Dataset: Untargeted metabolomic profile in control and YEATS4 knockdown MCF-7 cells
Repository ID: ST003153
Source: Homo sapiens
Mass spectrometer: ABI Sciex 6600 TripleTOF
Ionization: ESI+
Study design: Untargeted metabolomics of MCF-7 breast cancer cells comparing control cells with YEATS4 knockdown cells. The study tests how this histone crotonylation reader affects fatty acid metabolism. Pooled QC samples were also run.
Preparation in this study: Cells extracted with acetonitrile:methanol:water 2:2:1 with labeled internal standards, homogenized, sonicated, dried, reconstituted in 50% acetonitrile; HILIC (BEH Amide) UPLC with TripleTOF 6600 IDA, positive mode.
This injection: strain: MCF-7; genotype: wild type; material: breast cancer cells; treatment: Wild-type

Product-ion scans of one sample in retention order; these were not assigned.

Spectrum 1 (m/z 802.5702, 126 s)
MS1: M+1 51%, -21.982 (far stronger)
m/e: 86.099,147.025,184.079,185.080,335.813,504.367,619.490,649.547,651.565,743.495,792.606,802.568
rel_int: 2,1,11,1,1,1,4,1,9,10,12,100

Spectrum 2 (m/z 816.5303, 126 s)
m/e: 166.029,168.933,184.078,185.095,275.932,276.196,279.967,340.052,673.559,675.559,757.432,780.557,798.592,814.681
rel_int: 5,5,99,5,5,5,10,5,10,26,43,15,10,100

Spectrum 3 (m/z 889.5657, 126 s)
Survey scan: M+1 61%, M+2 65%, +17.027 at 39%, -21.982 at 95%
m/e: 78.929,113.930,138.842,184.074,261.794,275.020,275.151,276.222,675.574,757.436,798.612,804.608,816.592,889.562
rel_int: 12,12,12,37,12,12,12,12,25,25,25,49,61,100

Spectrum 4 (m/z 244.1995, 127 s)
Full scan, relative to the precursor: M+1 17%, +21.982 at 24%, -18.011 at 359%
m/e: 55.056,67.056,69.071,79.056,81.073,83.087,93.073,95.089,97.106,107.089,121.104,130.071,163.153,180.180
rel_int: 39,23,61,27,95,100,25,34,28,35,26,20,45,36

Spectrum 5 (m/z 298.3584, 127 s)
m/e: 61.013,75.031,83.086,111.084,136.065,180.180,298.359
rel_int: 5,3,4,3,100,3,13

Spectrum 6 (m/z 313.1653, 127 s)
m/e: 57.071,67.891,70.054,81.070,85.095,91.058,93.076,103.054,112.041,120.084,121.053,136.065,143.024,298.356
rel_int: 11,5,5,5,5,5,5,11,5,100,5,74,5,16

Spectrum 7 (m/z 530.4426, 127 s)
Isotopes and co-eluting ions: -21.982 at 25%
m/e: 42.933,81.068,85.017,92.963,99.052,101.035,120.077,128.836,130.836,131.959,175.150,208.840,236.859,530.441
rel_int: 15,15,15,15,15,15,15,15,15,15,15,31,15,100

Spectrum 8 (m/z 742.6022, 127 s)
m/e: 86.121,104.959,111.019,168.999,184.081,226.132,230.974,302.124,308.306,336.759,600.518,601.538,650.461,683.450
rel_int: 3,3,3,3,100,3,3,3,3,6,9,61,18,20

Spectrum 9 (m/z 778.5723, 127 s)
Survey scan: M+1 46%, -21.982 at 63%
m/e: 184.081,778.571
rel_int: 65,100

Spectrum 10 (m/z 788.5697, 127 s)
m/e: 184.079,185.086,186.085,647.536,778.571
rel_int: 100,18,6,8,46

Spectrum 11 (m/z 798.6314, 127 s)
m/e: 86.098,184.081,185.086,186.083,647.514,739.477,787.644,788.635
rel_int: 2,41,3,4,5,5,3,100

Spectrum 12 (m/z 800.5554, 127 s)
m/e: 86.100,124.994,128.914,146.004,164.143,184.077,185.084,617.470,720.861,739.480,741.488,758.596,782.600,798.632
rel_int: 5,2,2,2,2,100,5,7,5,5,14,5,5,52

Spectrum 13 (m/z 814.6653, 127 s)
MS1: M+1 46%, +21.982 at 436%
m/e: 133.007,164.012,184.079,185.082,617.467,673.537,701.433,741.438,754.568,755.541,756.604,800.555,800.658,814.665
rel_int: 3,3,80,3,5,7,3,3,3,3,3,19,23,100

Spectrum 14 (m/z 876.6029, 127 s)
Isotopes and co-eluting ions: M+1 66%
m/e: 47.967,69.911,71.956,106.018,122.851,131.031,138.101,184.085,185.086,209.926,250.990,571.114,782.608,814.673
rel_int: 9,5,5,5,5,5,5,9,5,5,5,9,9,100

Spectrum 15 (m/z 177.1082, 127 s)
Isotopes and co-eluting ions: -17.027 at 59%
m/e: 59.053,74.048,77.046,104.056,105.035,115.059,116.058,117.062,118.069,130.071,131.074,132.051,142.071,160.078
rel_int: 16,8,8,16,25,41,25,25,25,25,16,87,100,61

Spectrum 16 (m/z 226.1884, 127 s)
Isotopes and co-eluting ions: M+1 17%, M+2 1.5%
m/e: 41.038,55.054,57.072,58.066,69.071,79.057,81.073,83.087,86.065,93.069,95.086,97.103,107.054,120.060
rel_int: 60,80,60,40,60,40,60,100,40,100,100,80,60,40

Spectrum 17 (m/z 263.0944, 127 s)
m/e: 58.999,66.983,68.917,81.050,86.008,87.002,94.874,130.072,132.014,158.091,173.029,174.042,176.061,200.079
rel_int: 14,7,7,7,55,7,7,14,100,21,14,72,14,14

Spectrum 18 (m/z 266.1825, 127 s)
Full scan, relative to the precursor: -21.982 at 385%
m/e: 44.048,59.052,60.941,78.984,81.043,86.006,87.047,100.078,101.068,115.080,123.039,132.085,136.065,174.040
rel_int: 13,13,13,27,13,13,13,13,13,13,13,27,100,27

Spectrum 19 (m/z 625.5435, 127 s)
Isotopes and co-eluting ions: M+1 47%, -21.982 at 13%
m/e: 81.068,83.095,105.072,107.087,129.840,133.105,134.114,147.122,154.084,175.152,203.190,339.293,393.310,625.539
rel_int: 7,7,7,7,7,7,7,7,7,7,11,24,11,100

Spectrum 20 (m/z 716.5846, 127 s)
m/e: 86.100,184.079,237.229,339.291,575.533,625.546,716.589
rel_int: 3,100,3,3,67,8,41

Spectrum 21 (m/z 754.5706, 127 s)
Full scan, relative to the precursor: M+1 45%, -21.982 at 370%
m/e: 86.098,184.079,613.544,695.498,754.568
rel_int: 2,61,1,2,100

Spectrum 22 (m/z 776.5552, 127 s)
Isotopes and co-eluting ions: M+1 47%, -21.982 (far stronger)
m/e: 184.077,185.086,635.519,695.472,717.481,754.568,776.557
rel_int: 51,4,7,3,4,100,27

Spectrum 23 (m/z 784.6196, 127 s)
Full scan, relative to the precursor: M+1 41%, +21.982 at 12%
m/e: 184.079,784.614
rel_int: 55,100

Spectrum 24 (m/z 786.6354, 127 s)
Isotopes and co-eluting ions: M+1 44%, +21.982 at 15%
m/e: 184.079,784.610,786.631
rel_int: 57,10,100

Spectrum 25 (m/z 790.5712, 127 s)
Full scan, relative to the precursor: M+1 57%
m/e: 184.079,649.551,786.631,790.578
rel_int: 29,29,100,7

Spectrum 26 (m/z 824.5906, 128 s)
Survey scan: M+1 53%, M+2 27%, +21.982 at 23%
m/e: 142.008,162.961,184.085,185.086,210.902,354.302,570.372,649.540,683.600,765.513,772.564,779.505,790.566,824.583
rel_int: 2,4,7,2,2,4,4,100,4,15,4,4,13,73

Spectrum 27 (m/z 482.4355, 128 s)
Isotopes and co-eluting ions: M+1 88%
m/e: 41.992,44.918,60.083,85.036,87.022,213.814,261.744,300.292,311.279,321.304,341.350,383.310,387.731,392.789
rel_int: 50,43,50,100,50,50,50,50,50,50,50,50,50,50

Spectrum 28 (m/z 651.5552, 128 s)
m/e: 85.920,104.112,111.117,127.129,133.074,148.142,184.080,185.088,186.085,206.168,247.863,265.259,330.386,482.430
rel_int: 4,4,4,4,4,4,100,16,4,4,8,4,4,8

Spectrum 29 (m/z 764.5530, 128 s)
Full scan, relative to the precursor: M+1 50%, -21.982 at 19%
m/e: 184.076,339.307,623.527,752.551,764.554
rel_int: 3,3,100,10,7

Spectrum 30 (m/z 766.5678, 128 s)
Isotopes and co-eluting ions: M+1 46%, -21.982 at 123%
m/e: 184.080,339.299,623.534,625.543,766.568
rel_int: 3,3,15,100,11

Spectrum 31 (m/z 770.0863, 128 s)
m/e: 184.080,339.299,625.539,628.569,629.563,711.463,758.612,759.615,766.560
rel_int: 40,4,100,3,4,5,3,2,13

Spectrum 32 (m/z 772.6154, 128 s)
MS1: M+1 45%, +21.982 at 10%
m/e: 86.098,184.080,770.601,772.619
rel_int: 2,73,3,100

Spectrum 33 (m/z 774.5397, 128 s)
m/e: 86.098,184.080,185.084,186.083,715.457,756.570,772.619
rel_int: 2,100,11,3,2,3,42

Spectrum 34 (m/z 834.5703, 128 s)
m/e: 184.081,185.086,262.069,774.624
rel_int: 100,3,3,32

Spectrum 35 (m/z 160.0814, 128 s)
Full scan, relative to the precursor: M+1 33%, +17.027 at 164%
m/e: 55.043,57.988,64.032,94.040,100.049,105.035,115.061,116.045,117.061,131.086,132.042,136.148,136.977,142.068
rel_int: 50,50,50,50,50,50,100,50,50,50,50,50,50,100

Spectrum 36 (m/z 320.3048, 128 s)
m/e: 44.051,52.935,58.065,60.042,65.038,82.890,91.056,111.112,119.857,130.076,158.031,173.074,228.240,320.307
rel_int: 9,9,28,9,9,9,100,9,9,9,9,9,76,64

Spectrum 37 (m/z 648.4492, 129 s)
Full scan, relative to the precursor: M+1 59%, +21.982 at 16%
m/e: 60.083,86.098,91.052,103.890,116.901,125.007,133.944,175.996,184.078,190.088,193.848,239.951,320.307,336.365
rel_int: 2,7,2,2,2,2,2,2,100,2,2,2,5,2

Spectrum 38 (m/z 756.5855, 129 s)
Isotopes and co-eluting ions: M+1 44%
m/e: 184.080,756.585
rel_int: 70,100

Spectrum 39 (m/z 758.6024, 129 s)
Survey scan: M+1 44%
m/e: 184.080,758.601
rel_int: 100,90

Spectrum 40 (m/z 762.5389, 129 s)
m/e: 184.081,621.514,758.601
rel_int: 37,5,100

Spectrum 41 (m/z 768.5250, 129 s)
m/e: 44.051,86.100,184.078,185.091,186.089,341.308,621.511,625.553,626.531,627.558,709.459,756.581,761.623,762.624
rel_int: 2,4,53,6,8,6,30,4,6,100,16,5,4,89

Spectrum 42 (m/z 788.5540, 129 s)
m/e: 60.080,86.099,125.010,184.081,185.082,186.081,524.374,629.584,647.525,711.493,730.573,745.501,770.558,782.604
rel_int: 2,2,2,100,30,8,2,4,6,4,4,2,22,2

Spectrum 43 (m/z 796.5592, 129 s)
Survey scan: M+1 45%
m/e: 86.102,162.964,184.076,185.080,261.312,361.296,436.337,448.417,647.540,655.590,737.484,787.669,788.647,796.560
rel_int: 1,2,16,3,2,3,2,2,4,5,24,2,28,100

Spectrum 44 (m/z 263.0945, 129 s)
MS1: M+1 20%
m/e: 57.071,58.994,71.084,85.104,86.009,100.028,118.068,130.068,132.013,158.089,174.042,176.061,212.247,230.259
rel_int: 15,7,7,7,85,11,15,18,100,18,86,18,11,24

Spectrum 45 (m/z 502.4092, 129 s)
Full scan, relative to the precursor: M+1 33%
m/e: 60.083,69.071,79.056,81.072,85.029,93.070,95.085,107.087,109.107,117.070,121.109,132.085,133.103,502.409
rel_int: 5,11,5,11,22,5,5,11,5,5,11,16,11,100

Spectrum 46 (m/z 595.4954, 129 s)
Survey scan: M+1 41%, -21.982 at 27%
m/e: 58.014,69.032,81.069,85.033,101.886,105.071,109.939,117.073,119.087,131.089,133.105,135.116,311.272,502.390
rel_int: 25,25,25,25,25,50,25,25,25,50,25,25,100,75

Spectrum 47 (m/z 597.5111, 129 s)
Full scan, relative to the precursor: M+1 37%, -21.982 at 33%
m/e: 41.040,55.078,81.072,91.060,93.070,95.086,97.103,103.011,105.070,107.086,311.274,313.283,367.302,595.514
rel_int: 13,13,13,25,13,13,25,13,13,13,100,38,25,38

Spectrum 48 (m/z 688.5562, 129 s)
m/e: 60.058,125.003,149.063,184.079,210.794,237.231,249.314,280.273,281.309,284.057,298.291,302.111,547.501,650.475
rel_int: 4,8,4,61,4,4,4,8,4,4,4,4,100,21

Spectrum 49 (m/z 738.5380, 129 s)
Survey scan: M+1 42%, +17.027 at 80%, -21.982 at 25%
m/e: 311.274,597.512,738.541
rel_int: 5,100,6

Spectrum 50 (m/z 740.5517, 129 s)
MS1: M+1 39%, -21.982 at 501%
m/e: 184.079,311.274,313.286,597.509,598.526,599.527,681.471,740.551
rel_int: 3,2,5,39,3,100,6,26

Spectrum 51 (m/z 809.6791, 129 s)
m/e: 86.098,104.108,125.003,184.076,185.080,262.055,263.073,476.318,547.498,609.509,650.464,750.551,751.059,807.114
rel_int: 3,3,3,100,15,12,6,6,6,12,6,34,6,6

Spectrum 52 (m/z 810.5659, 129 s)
m/e: 86.100,110.086,112.897,184.079,184.219,185.088,262.060,263.053,264.118,651.479,730.565,752.558,792.539,808.060
rel_int: 6,3,3,100,3,12,49,6,6,9,12,9,6,6

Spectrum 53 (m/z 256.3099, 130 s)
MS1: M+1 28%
m/e: 57.070,58.069,60.084,68.088,69.075,75.888,89.061,177.877,180.076,180.973,181.185,183.211,185.151,211.078
rel_int: 33,33,100,33,33,33,67,29,29,29,29,29,29,33

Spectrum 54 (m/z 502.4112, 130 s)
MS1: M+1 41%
m/e: 60.083,67.055,81.076,85.032,91.052,93.076,95.088,105.048,107.090,109.102,114.021,121.106,256.308,502.409
rel_int: 8,8,8,16,4,8,8,4,4,8,4,4,21,100

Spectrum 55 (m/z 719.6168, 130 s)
m/e: 86.098,184.079,185.082
rel_int: 2,100,13

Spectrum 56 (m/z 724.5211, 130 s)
m/e: 184.079,185.080,583.510,665.428,717.345,719.575
rel_int: 48,9,6,4,4,100

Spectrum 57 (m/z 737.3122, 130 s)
m/e: 44.052,83.089,86.098,184.081,185.095,186.085,293.266,311.269,312.274,328.281,476.331,595.501,596.502,724.575
rel_int: 3,3,3,11,3,5,3,5,4,3,4,17,100,4

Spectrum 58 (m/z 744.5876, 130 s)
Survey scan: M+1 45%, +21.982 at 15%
m/e: 184.081,603.560,744.591
rel_int: 100,16,96

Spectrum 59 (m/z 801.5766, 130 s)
m/e: 184.081,605.571,746.606,801.577
rel_int: 46,2,100,7

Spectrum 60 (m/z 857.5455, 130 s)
m/e: 184.077,195.768,331.828,440.111,478.327,485.521,491.282,600.332,603.311,636.242,692.322,730.557,754.568,801.601
rel_int: 67,33,33,33,33,33,33,33,33,33,33,33,33,100

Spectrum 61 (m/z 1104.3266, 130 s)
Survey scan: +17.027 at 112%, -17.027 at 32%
m/e: 163.893,253.085,323.070,324.387,400.227,400.475,418.426,493.996,560.401,564.644,576.649,651.623,752.547,1104.333
rel_int: 13,13,13,13,13,25,13,13,13,13,13,13,25,100

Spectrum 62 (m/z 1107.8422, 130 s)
m/e: 61.914,114.865,210.990,213.094,223.092,730.576,732.599,752.551,753.553,754.588,876.344,1104.338,1104.847,1107.858
rel_int: 33,33,33,33,33,67,67,67,67,67,67,100,67,100

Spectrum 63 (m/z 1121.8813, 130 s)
m/e: 175.221,180.854,184.079,247.114,327.271,346.073,385.906,421.430,707.573,726.544,730.493,732.572,1107.900,1108.330
rel_int: 20,20,20,20,20,20,20,20,20,40,20,60,40,100

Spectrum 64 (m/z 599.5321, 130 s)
m/e: 57.003,72.997,93.070,95.093,133.075,139.155,157.060,163.149,184.081,241.195,284.215,312.283,313.287,599.529
rel_int: 15,15,15,15,15,15,15,15,15,15,15,15,59,100

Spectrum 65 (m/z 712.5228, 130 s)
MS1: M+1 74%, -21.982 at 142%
m/e: 44.049,71.089,91.058,171.130,184.079,269.242,285.261,330.313,361.287,569.737,571.499,599.543,653.420,712.519
rel_int: 4,4,4,4,6,4,12,4,4,4,100,4,4,8

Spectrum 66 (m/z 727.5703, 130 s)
m/e: 86.099,146.986,184.079,440.261,522.494,543.459,544.462,571.506,586.514,653.434,667.454,668.457,712.511,725.289
rel_int: 13,21,23,6,6,9,38,32,9,6,16,100,9,6

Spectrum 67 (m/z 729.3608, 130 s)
m/e: 86.099,125.005,146.987,184.077,185.085,334.978,450.302,476.342,478.368,543.466,668.464,670.475,704.562,727.539
rel_int: 2,2,3,100,10,2,2,3,2,2,6,7,3,53

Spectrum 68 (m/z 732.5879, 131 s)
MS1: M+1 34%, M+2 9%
m/e: 184.081,730.571,732.585
rel_int: 100,6,76

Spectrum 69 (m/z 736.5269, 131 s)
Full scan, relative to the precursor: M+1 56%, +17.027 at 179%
m/e: 184.081,595.496,732.589
rel_int: 46,4,100

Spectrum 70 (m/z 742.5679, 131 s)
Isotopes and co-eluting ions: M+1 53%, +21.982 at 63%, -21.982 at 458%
m/e: 81.072,86.100,146.982,162.959,184.079,311.263,476.336,478.353,559.415,595.496,601.544,683.434,732.555,736.615
rel_int: 3,4,3,4,21,3,4,3,3,38,100,18,3,12

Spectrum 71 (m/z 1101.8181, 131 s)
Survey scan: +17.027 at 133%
m/e: 137.070,184.089,205.967,237.001,258.316,262.066,322.105,395.204,502.559,544.364,754.563,808.614,990.001,1101.829
rel_int: 6,12,6,6,6,12,6,6,6,6,18,100,12,23

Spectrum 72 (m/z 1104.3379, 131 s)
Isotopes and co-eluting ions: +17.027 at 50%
m/e: 227.187,245.750,246.788,346.703,381.023,562.511,591.217,661.130,704.532,726.542,752.560,1101.829,1102.347,1104.336
rel_int: 9,9,9,9,9,9,9,9,18,18,35,18,26,100

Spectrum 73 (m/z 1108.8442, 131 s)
m/e: 192.793,263.280,313.905,314.179,316.762,348.282,351.031,732.593,752.534,753.552,1103.831,1104.336,1104.859,1108.828
rel_int: 9,9,9,9,9,9,9,18,18,18,18,46,37,100

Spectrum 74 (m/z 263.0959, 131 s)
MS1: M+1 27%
m/e: 58.996,86.007,100.025,117.063,118.072,130.069,132.017,143.081,144.085,146.033,158.089,173.042,174.040,176.057
rel_int: 8,44,14,8,6,22,100,6,8,11,18,6,57,8

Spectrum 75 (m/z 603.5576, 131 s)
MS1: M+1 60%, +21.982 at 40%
m/e: 59.048,83.083,86.013,97.102,100.019,109.103,115.062,130.069,132.012,143.076,169.024,174.051,188.197,215.001
rel_int: 33,33,67,33,33,67,33,33,100,33,33,67,33,33

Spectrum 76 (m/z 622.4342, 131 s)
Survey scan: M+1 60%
m/e: 83.099,170.933,177.811,184.079,185.078,217.846,404.808,405.773,461.256,462.346,504.328,516.137,603.569,622.431
rel_int: 4,4,4,100,4,4,3,3,4,4,4,4,7,48

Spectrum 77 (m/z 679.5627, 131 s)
m/e: 184.081,185.081
rel_int: 100,13

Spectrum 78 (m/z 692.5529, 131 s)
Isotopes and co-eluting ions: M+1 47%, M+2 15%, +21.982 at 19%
m/e: 184.081,679.537,692.553
rel_int: 100,3,37

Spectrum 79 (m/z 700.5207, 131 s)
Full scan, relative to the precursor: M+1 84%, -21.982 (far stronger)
m/e: 86.103,117.095,146.986,184.079,517.441,641.440,692.557,700.517
rel_int: 3,3,3,100,5,10,70,40

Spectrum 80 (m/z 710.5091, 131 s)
m/e: 89.062,91.056,95.083,107.088,109.081,184.081,185.087,186.090,283.242,285.254,569.485,596.408,641.440,700.535
rel_int: 3,3,3,3,3,37,10,6,6,13,100,6,6,16

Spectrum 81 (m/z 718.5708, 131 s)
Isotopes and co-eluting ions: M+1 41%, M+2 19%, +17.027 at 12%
m/e: 184.081,577.536,718.571
rel_int: 100,2,75

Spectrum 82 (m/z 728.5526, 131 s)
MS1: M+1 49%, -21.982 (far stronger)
m/e: 86.099,184.081,545.469,577.536,669.478,718.571,728.548
rel_int: 5,100,4,7,9,90,69

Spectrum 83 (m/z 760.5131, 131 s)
m/e: 184.081,185.081,728.540
rel_int: 100,5,7

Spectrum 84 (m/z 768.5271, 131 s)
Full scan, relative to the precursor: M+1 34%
m/e: 86.097,184.077,627.564,709.439,760.613,768.536
rel_int: 2,32,14,8,100,22

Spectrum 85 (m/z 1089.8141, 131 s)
m/e: 184.073,249.232,386.825,417.219,475.333,476.327,584.806,585.408,616.505,625.513,627.560,709.457,768.536,1089.812
rel_int: 7,7,7,7,7,7,7,7,7,7,34,20,100,87

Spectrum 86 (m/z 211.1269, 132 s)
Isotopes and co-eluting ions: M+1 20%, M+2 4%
m/e: 54.036,69.893,74.017,79.032,81.048,122.071,123.089,124.097,139.100,148.090,149.089,165.121,169.079,211.128
rel_int: 8,2,2,2,100,36,8,4,20,4,6,18,10,26

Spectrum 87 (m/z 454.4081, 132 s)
m/e: 54.022,59.057,60.083,71.891,81.046,85.030,95.088,107.032,122.073,123.072,139.105,165.121,301.147,454.409
rel_int: 11,11,11,11,21,58,21,11,11,11,11,21,21,100

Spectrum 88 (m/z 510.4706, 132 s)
m/e: 60.077,85.029,87.111,109.102,157.972,274.735,283.166,291.101,377.212,451.412,454.418,497.253,508.868,510.464
rel_int: 5,60,5,5,5,5,5,5,5,5,10,5,5,100

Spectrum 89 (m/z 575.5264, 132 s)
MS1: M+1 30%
m/e: 67.055,69.073,81.072,83.087,95.085,97.102,109.103,111.121,123.122,135.124,237.231,265.254,510.464,575.529
rel_int: 8,4,12,8,12,8,8,8,8,8,12,8,19,100

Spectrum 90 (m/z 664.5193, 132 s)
m/e: 86.099,145.948,184.079,185.089,193.023,233.230,256.943,265.254,313.815,552.365,575.525,607.411,608.437,664.528
rel_int: 4,4,100,4,4,2,2,2,2,4,26,4,6,28

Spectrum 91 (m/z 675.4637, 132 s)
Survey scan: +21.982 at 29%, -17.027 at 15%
m/e: 45.023,73.031,114.934,125.005,134.021,184.077,185.093,233.978,238.164,337.339,534.471,570.506,664.517,675.463
rel_int: 3,3,3,6,3,100,6,3,3,3,6,6,9,62
